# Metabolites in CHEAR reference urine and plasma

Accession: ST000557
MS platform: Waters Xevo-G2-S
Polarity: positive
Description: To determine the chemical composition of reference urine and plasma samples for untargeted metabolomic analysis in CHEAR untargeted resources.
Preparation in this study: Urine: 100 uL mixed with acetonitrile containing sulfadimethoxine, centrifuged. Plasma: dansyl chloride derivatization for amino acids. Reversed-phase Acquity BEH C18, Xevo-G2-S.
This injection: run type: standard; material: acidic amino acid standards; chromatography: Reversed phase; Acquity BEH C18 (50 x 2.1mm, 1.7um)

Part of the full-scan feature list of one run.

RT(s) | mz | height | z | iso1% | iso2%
457 | 390.034 | 6.5e2 | - | - | -
457 | 107.058 | 6.0e2 | - | - | -
457 | 140.052 | 5.9e2 | - | - | -
457 | 760.604 | 5.4e2 | - | - | -
458 | 173.080 | 1.4e3 | - | - | -
458 | 438.076 | 1.0e3 | - | - | -
458 | 172.955 | 7.8e2 | - | - | -
458 | 365.131 | 6.7e2 | - | - | -
459 | 788.626 | 1.5e3 | 1 | 75 | -
459 | 182.986 | 1.3e3 | - | - | -
459 | 140.988 | 1.3e3 | - | - | -
459 | 217.101 | 1.0e3 | - | - | -
459 | 635.615 | 7.8e2 | - | - | -
459 | 147.932 | 5.9e2 | - | - | -
460 | 437.097 | 1.5e3 | - | - | -
460 | 197.103 | 1.1e3 | - | - | -
460 | 285.910 | 6.5e2 | - | - | -
460 | 181.990 | 6.3e2 | - | - | -
461 | 109.521 | 1.2e3 | - | - | -
461 | 229.140 | 7.8e2 | - | - | -
462 | 274.053 | 1.7e3 | - | - | -
462 | 250.177 | 1.5e3 | - | - | -
462 | 141.959 | 1.3e3 | - | - | -
462 | 92.037 | 8.2e2 | - | - | -
462 | 790.615 | 7.5e2 | - | - | -
463 | 423.385 | 1.6e3 | - | - | -
463 | 280.107 | 1.3e3 | - | - | -
463 | 143.996 | 1.2e3 | - | - | -
463 | 170.099 | 9.3e2 | - | - | -
463 | 634.653 | 9.2e2 | - | - | -
463 | 811.709 | 7.0e2 | - | - | -
463 | 290.029 | 6.8e2 | - | - | -
465 | 1112.587 | 1.7e3 | - | - | -
465 | 176.950 | 1.6e3 | - | - | -
465 | 259.155 | 1.4e3 | - | - | -
465 | 110.022 | 1.4e3 | - | - | -
465 | 190.043 | 7.9e2 | - | - | -
465 | 393.054 | 7.9e2 | - | - | -
465 | 575.002 | 6.4e2 | - | - | -
465 | 258.006 | 6.4e2 | - | - | -
465 | 812.584 | 5.8e2 | - | - | -
466 | 187.095 | 1.1e3 | - | - | -
466 | 228.196 | 1.1e3 | - | - | -
466 | 812.688 | 1.1e3 | - | - | -
466 | 173.110 | 1.0e3 | - | - | -
466 | 509.491 | 9.6e2 | - | - | -
466 | 215.125 | 8.6e2 | - | - | -
466 | 286.919 | 8.2e2 | - | - | -
467 | 193.048 | 1.3e3 | - | - | -
467 | 217.112 | 1.0e3 | - | - | -
467 | 273.167 | 9.5e2 | - | - | -
467 | 107.061 | 8.8e2 | - | - | -
467 | 124.090 | 6.9e2 | - | - | -
467 | 501.113 | 6.4e2 | - | - | -
467 | 123.966 | 6.2e2 | - | - | -
467 | 270.987 | 5.4e2 | - | - | -
467 | 156.089 | 5.1e2 | - | - | -
468 | 634.613 | 1.2e3 | - | - | -
468 | 786.676 | 9.2e2 | - | - | -
468 | 171.103 | 7.8e2 | - | - | -
468 | 146.061 | 7.1e2 | - | - | -
468 | 229.136 | 6.0e2 | - | - | -
468 | 243.887 | 5.5e2 | - | - | -
468 | 575.237 | 5.2e2 | - | - | -
469 | 118.065 | 1.2e3 | - | - | -
469 | 236.074 | 1.0e3 | - | - | -
469 | 229.145 | 9.1e2 | - | - | -
469 | 259.160 | 7.5e2 | - | - | -
470 | 557.226 | 1.5e3 | - | - | -
470 | 494.816 | 8.6e2 | - | - | -
470 | 118.070 | 5.8e2 | - | - | -
471 | 786.533 | 1.3e3 | - | - | -
471 | 808.572 | 1.3e3 | - | - | -
471 | 105.953 | 1.2e3 | - | - | -
471 | 809.604 | 9.8e2 | - | - | -
471 | 158.092 | 8.1e2 | - | - | -
472 | 108.068 | 1.4e3 | - | - | -
472 | 105.956 | 1.2e3 | - | - | -
472 | 811.606 | 1.2e3 | - | - | -
472 | 413.286 | 1.1e3 | - | - | -
472 | 788.559 | 8.4e2 | - | - | -
472 | 124.087 | 6.2e2 | - | - | -
473 | 245.129 | 9.2e2 | - | - | -
473 | 833.637 | 8.6e2 | - | - | -
473 | 556.172 | 8.3e2 | - | - | -
474 | 661.641 | 1.5e3 | - | - | -
474 | 388.391 | 1.3e3 | - | - | -
474 | 250.182 | 1.0e3 | - | - | -
475 | 810.602 | 1.6e3 | - | - | -
475 | 908.516 | 1.3e3 | - | - | -
475 | 149.084 | 9.4e2 | - | - | -
475 | 254.070 | 8.8e2 | - | - | -
475 | 258.012 | 7.7e2 | - | - | -
476 | 415.244 | 1.6e3 | - | - | -
476 | 578.270 | 1.0e3 | - | - | -
476 | 811.590 | 9.8e2 | - | - | -
476 | 813.689 | 9.5e2 | - | - | -
476 | 789.653 | 9.4e2 | - | - | -
476 | 787.535 | 7.3e2 | - | - | -
477 | 392.334 | 6.7e2 | - | - | -
478 | 556.191 | 1.6e3 | - | - | -
478 | 158.094 | 1.1e3 | - | - | -
478 | 397.207 | 1.1e3 | - | - | -
478 | 397.183 | 8.4e2 | - | - | -
478 | 245.147 | 6.9e2 | - | - | -
478 | 796.636 | 6.9e2 | - | - | -
479 | 269.965 | 1.7e3 | - | - | -
479 | 813.661 | 1.3e3 | - | - | -
479 | 786.684 | 8.7e2 | - | - | -
479 | 193.051 | 7.7e2 | - | - | -
479 | 1111.469 | 6.0e2 | - | - | -
480 | 111.006 | 1.3e3 | - | - | -
482 | 557.233 | 1.3e3 | - | - | -
482 | 1111.594 | 1.1e3 | - | - | -
482 | 556.183 | 9.8e2 | 1 | 38 | -
482 | 559.274 | 4.6e2 | - | - | -
482 | 558.215 | 3.7e2 | - | - | -
482 | 578.198 | 2.6e2 | - | - | -
482 | 557.145 | 1.9e2 | - | - | -
483 | 1112.459 | 3.6e2 | - | - | -
483 | 575.270 | 3.3e2 | - | - | -
483 | 1113.603 | 2.7e2 | - | - | -
483 | 510.260 | 1.3e2 | - | - | -
484 | 1134.477 | 1.5e2 | - | - | -
484 | 1165.453 | 1.1e2 | - | - | -
485 | 1134.552 | 2.2e2 | - | - | -
486 | 90.525 | 1.3e2 | - | - | -
486 | 1151.521 | 7.7e1 | - | - | -
486 | 1115.528 | 6.6e1 | - | - | -
487 | 191.054 | 2.6e2 | - | - | -
487 | 580.245 | 2.3e2 | - | - | -
487 | 271.001 | 1.9e2 | - | - | -
487 | 538.283 | 1.3e2 | - | - | -
488 | 556.075 | 1.7e2 | - | - | -
488 | 193.048 | 1.4e2 | - | - | -
488 | 120.081 | 1.3e2 | - | - | -
488 | 151.016 | 9.0e1 | - | - | -
490 | 102.038 | 4.8e2 | - | - | -
490 | 1155.480 | 1.7e2 | - | - | -
490 | 1178.508 | 1.4e2 | - | - | -
490 | 595.252 | 1.1e2 | - | - | -
491 | 579.267 | 1.2e3 | 1 | 16 | -
491 | 575.264 | 5.7e2 | 2 | 58 | -
491 | 297.630 | 5.4e2 | - | - | -
491 | 256.021 | 4.9e2 | - | - | -
491 | 273.013 | 2.3e2 | - | - | -
491 | 155.076 | 1.5e2 | - | - | -
491 | 627.309 | 1.4e2 | - | - | -
491 | 1150.454 | 1.3e2 | - | - | -
491 | 137.992 | 1.0e2 | - | - | -
491 | 555.977 | 9.8e1 | - | - | -
492 | 1113.548 | 1.2e3 | 1 | 44 | -
492 | 1111.444 | 6.1e2 | - | - | -
492 | 257.014 | 5.6e2 | 1 | 21 | -
492 | 298.125 | 4.8e2 | - | - | -
492 | 1149.493 | 4.5e2 | - | - | -
492 | 257.000 | 3.7e2 | - | - | -
492 | 538.261 | 2.3e2 | - | - | -
492 | 559.233 | 1.3e2 | - | - | -
492 | 128.066 | 1.1e2 | - | - | -
493 | 397.176 | 3.3e2 | - | - | -
493 | 1133.583 | 2.8e2 | - | - | -
493 | 1134.460 | 1.8e2 | - | - | -
493 | 1172.475 | 6.5e1 | - | - | -
494 | 1112.422 | 2.3e2 | - | - | -
494 | 575.778 | 2.1e2 | - | - | -
494 | 279.122 | 1.6e2 | - | - | -
494 | 853.386 | 1.2e2 | - | - | -
495 | 579.258 | 1.7e3 | - | - | -
495 | 557.226 | 1.6e3 | - | - | -
495 | 556.141 | 5.3e2 | - | - | -
495 | 254.990 | 4.1e2 | - | - | -
495 | 1112.401 | 4.0e2 | - | - | -
495 | 1113.480 | 3.8e2 | - | - | -
495 | 1134.496 | 3.2e2 | - | - | -
495 | 1155.535 | 3.0e2 | - | - | -
495 | 1164.471 | 2.2e2 | - | - | -
495 | 425.167 | 1.9e2 | - | - | -
495 | 1135.482 | 1.1e2 | - | - | -
495 | 596.244 | 8.6e1 | - | - | -
496 | 575.747 | 6.6e2 | - | - | -
496 | 578.209 | 5.5e2 | - | - | -
496 | 269.957 | 3.6e2 | - | - | -
496 | 1149.521 | 3.3e2 | 1 | 67 | -
496 | 582.719 | 2.5e2 | - | - | -
496 | 852.923 | 1.8e2 | - | - | -
496 | 298.618 | 1.8e2 | - | - | -
497 | 575.244 | 4.8e2 | - | - | -
497 | 1114.521 | 4.4e2 | - | - | -
497 | 271.990 | 3.5e2 | - | - | -
497 | 538.254 | 2.4e2 | - | - | -
497 | 557.120 | 1.4e2 | - | - | -
498 | 273.037 | 1.0e3 | - | - | -
498 | 274.017 | 2.8e2 | - | - | -
498 | 168.079 | 2.0e2 | - | - | -
498 | 519.322 | 2.0e2 | - | - | -
498 | 570.280 | 1.4e2 | - | - | -
498 | 582.730 | 9.9e1 | - | - | -
499 | 257.011 | 7.9e2 | - | - | -
499 | 1112.472 | 6.5e2 | - | - | -
